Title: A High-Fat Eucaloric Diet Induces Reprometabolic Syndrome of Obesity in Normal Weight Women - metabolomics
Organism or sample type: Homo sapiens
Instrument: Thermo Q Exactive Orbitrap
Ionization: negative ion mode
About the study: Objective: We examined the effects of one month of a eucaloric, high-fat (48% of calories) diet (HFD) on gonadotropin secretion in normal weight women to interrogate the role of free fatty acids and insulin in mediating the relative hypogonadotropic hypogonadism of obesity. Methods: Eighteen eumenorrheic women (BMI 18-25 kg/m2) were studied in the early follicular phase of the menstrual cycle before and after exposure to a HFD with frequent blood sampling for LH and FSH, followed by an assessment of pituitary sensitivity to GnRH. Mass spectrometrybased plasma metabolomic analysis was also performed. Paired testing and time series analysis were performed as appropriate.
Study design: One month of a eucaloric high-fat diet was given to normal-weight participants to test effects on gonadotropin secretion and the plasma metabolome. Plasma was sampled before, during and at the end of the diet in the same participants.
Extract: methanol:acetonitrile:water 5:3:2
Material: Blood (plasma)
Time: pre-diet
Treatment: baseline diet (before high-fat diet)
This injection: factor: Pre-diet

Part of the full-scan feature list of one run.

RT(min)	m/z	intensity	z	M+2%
4.01	138.889	2.5e4	-	-
4.01	148.918	4.8e4	-	-
4.02	182.961	4.3e4	-	-
4.02	102.932	3.0e4	-	-
4.03	139.061	4.8e4	-	-
4.03	207.105	2.7e4	-	-
4.03	132.019	5.6e4	-	-
4.03	213.078	3.9e4	-	-
4.03	176.894	3.7e4	-	-
4.03	164.934	3.6e4	-	-
4.03	158.054	3.3e4	-	-
4.03	131.060	3.1e4	-	-
4.03	160.070	2.9e4	-	-
4.04	215.093	3.5e4	-	-
4.04	242.105	3.2e4	-	-
4.05	116.924	1.4e5	-	-
4.05	154.974	4.6e4	-	-
4.05	199.850	4.4e4	-	-
4.05	206.961	3.0e4	-	-
4.05	171.019	2.8e4	-	-
4.05	132.039	2.7e4	-	-
4.05	231.088	2.4e4	-	-
4.05	217.854	3.6e5	-	-
4.05	214.859	1.7e5	-	-
4.05	200.858	1.5e5	-	-
4.05	274.884	8.7e4	-	-
4.05	125.071	5.6e4	-	-
4.05	155.946	3.2e4	-	-
4.05	276.821	2.3e4	-	-
4.06	292.837	1.2e5	-	-
4.06	218.853	9.7e4	-	-
4.06	256.927	5.8e4	-	-
4.06	96.044	3.9e4	-	-
4.06	149.071	3.7e4	-	-
4.06	201.858	3.5e4	-	-
4.06	108.038	3.1e4	-	-
4.06	348.999	2.6e4	-	-
4.06	316.779	1.2e5	-	-
4.06	334.798	1.1e5	-	-
4.07	276.880	3.4e4	-	-
4.08	204.904	4.9e4	-	-
4.08	186.067	3.3e4	-	-
4.08	135.894	2.5e5	-	-
4.08	174.946	2.1e5	-	-
4.08	197.903	9.5e4	-	-
4.08	196.894	7.9e4	-	-
4.08	242.911	6.3e4	-	-
4.08	190.062	6.1e4	-	-
4.08	172.051	5.9e4	-	-
4.08	210.921	5.6e4	-	-
4.08	293.892	4.2e4	-	-
4.08	114.935	3.6e4	-	-
4.08	165.066	3.6e4	-	-
4.08	243.100	3.5e4	-	-
4.08	244.084	3.3e4	-	-
4.08	184.903	2.7e4	-	-
4.08	208.072	2.4e4	-	-
4.09	147.055	6.8e4	-	-
4.09	159.030	5.8e4	-	-
4.09	217.073	5.3e4	-	-
4.09	196.905	5.2e4	-	-
4.09	288.899	5.0e4	-	-
4.09	317.779	4.4e4	-	-
4.09	185.046	4.0e4	-	-
4.09	226.073	3.9e4	-	-
4.09	255.100	3.3e4	-	-
4.09	218.104	3.2e4	-	-
4.09	118.943	3.1e4	-	-
4.09	234.099	2.9e4	-	-
4.09	212.937	2.3e4	-	-
4.09	340.796	2.1e5	-	-
4.09	285.990	1.3e5	-	-
4.09	337.797	1.2e5	-	-
4.09	339.797	9.9e4	-	-
4.09	116.934	3.4e4	-	-
4.09	234.820	2.8e4	-	-
4.10	78.958	7.9e4	-	-
4.10	134.054	2.6e4	-	-
4.11	168.077	7.0e4	-	-
4.11	100.925	3.6e4	-	-
4.11	150.889	3.5e4	-	-
4.11	83.026	3.5e4	-	-
4.11	88.987	1.9e5	-	-
4.11	115.002	2.6e4	-	-
4.12	338.795	1.3e5	-	-
4.12	156.077	2.6e4	-	-
4.13	153.066	5.1e4	-	-
4.13	207.088	5.1e4	-	-
4.13	230.068	3.1e4	-	-
4.13	121.039	4.0e5	-	-
4.13	166.061	1.8e5	-	-
4.13	98.035	1.8e5	-	-
4.13	154.061	1.7e5	-	-
4.13	94.028	1.4e5	-	-
4.13	112.050	1.3e5	-	-
4.13	90.008	1.2e5	-	-
4.13	193.073	1.2e5	-	-
4.13	137.046	1.2e5	-	-
4.13	84.019	1.0e5	-	-
4.13	151.061	9.2e4	-	-
